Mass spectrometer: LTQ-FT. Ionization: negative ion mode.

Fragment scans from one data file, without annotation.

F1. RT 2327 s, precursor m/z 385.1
idx;m/z (Th);RA
1;153.0;17
2;161.0;5
3;205.0;61
4;223.0;100
5;247.0;46
6;265.1;9
7;295.2;4
8;325.3;5

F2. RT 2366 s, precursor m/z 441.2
idx;m/z (Th);RA
1;339.0;3
2;395.2;100

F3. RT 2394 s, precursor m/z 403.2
idx;m/z (Th);RA
1;197.1;14
2;241.1;100

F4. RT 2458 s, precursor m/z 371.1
idx;m/z (Th);RA
1;161.0;3
2;179.0;4
3;194.1;11
4;209.1;100
5;210.0;6
6;251.1;9
7;330.1;8

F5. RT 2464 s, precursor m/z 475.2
idx;m/z (Th);RA
1;163.0;7
2;324.9;4
3;429.1;100

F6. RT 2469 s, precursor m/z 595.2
idx;m/z (Th);RA
1;269.0;100
2;270.1;14

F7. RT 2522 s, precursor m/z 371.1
idx;m/z (Th);RA
1;179.1;4
2;193.1;4
3;194.0;18
4;208.2;15
5;209.1;100
6;210.1;10
7;236.0;9
8;251.0;34
9;263.2;4
10;330.2;15

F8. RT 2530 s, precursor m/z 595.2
idx;m/z (Th);RA
1;269.1;100
2;270.1;13

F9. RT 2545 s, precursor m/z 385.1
idx;m/z (Th);RA
1;249.1;10
2;267.1;100
3;325.2;6

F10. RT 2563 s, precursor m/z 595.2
idx;m/z (Th);RA
1;269.1;100

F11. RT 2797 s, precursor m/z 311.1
idx;m/z (Th);RA
1;149.0;100

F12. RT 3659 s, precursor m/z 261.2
idx;m/z (Th);RA
1;243.1;100

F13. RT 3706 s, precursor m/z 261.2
idx;m/z (Th);RA
1;243.1;100

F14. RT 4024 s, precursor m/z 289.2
idx;m/z (Th);RA
1;271.2;100

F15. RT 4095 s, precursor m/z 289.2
idx;m/z (Th);RA
1;271.2;100
2;273.2;3

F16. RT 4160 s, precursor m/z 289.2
idx;m/z (Th);RA
1;271.2;100
2;273.2;3

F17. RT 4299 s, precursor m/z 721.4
idx;m/z (Th);RA
1;397.2;8
2;675.2;100

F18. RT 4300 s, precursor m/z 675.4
idx;m/z (Th);RA
1;235.2;7
2;277.4;3
3;287.1;4
4;305.2;6
5;397.2;100
6;415.3;36

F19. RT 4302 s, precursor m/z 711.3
idx;m/z (Th);RA
1;235.2;4
2;277.4;3
3;287.1;4
4;305.1;4
5;397.1;100
6;415.3;39
7;675.2;30

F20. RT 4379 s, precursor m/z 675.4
idx;m/z (Th);RA
1;235.1;6
2;277.3;3
3;287.1;4
4;305.1;7
5;397.2;100
6;415.3;35

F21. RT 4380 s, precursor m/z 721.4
idx;m/z (Th);RA
1;397.2;6
2;675.2;100

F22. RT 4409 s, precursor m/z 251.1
idx;m/z (Th);RA
1;149.1;1
2;164.9;1
3;174.0;1
4;195.2;1
5;205.0;1
6;206.5;4
7;207.7;15
8;215.0;1
9;222.2;11
10;223.2;16
11;224.0;1
12;236.1;2
13;251.1;100

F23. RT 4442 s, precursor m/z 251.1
idx;m/z (Th);RA
1;133.0;1
2;149.1;3
3;152.9;1
4;162.1;3
5;165.3;1
6;178.9;1
7;180.1;2
8;183.1;1
9;192.0;1
10;193.1;2
11;193.9;1
12;195.1;3
13;205.9;1
14;207.2;12
15;208.1;10
16;209.1;10
17;216.8;2
18;222.1;9
19;223.1;15
20;224.2;4
21;234.2;3
22;251.1;100

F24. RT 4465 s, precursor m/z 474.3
idx;m/z (Th);RA
1;277.2;100

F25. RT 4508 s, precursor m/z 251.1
idx;m/z (Th);RA
1;110.9;29
2;177.2;14
3;193.1;21
4;206.0;22
5;207.4;74
6;208.1;9
7;215.1;42
8;223.1;52
9;233.1;22
10;251.1;100

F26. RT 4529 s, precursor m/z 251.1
idx;m/z (Th);RA
1;137.0;3
2;150.8;1
3;153.0;1
4;179.3;1
5;180.1;2
6;183.1;2
7;187.0;2
8;189.0;2
9;192.0;2
10;195.2;2
11;206.0;3
12;207.2;17
13;208.2;3
14;209.3;9
15;214.9;14
16;221.4;2
17;222.2;4
18;223.1;16
19;224.1;3
20;233.2;11
21;236.1;5
22;251.1;100

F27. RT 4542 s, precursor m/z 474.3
idx;m/z (Th);RA
1;277.3;100

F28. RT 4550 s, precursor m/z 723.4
idx;m/z (Th);RA
1;397.3;5
2;677.2;100

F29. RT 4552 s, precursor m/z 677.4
idx;m/z (Th);RA
1;235.2;6
2;279.3;3
3;287.2;4
4;305.1;6
5;397.2;100
6;415.3;33

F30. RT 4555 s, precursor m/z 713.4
idx;m/z (Th);RA
1;235.1;4
2;305.1;5
3;397.2;100
4;398.3;10
5;415.2;31
6;416.3;3
7;677.2;43
8;678.2;7
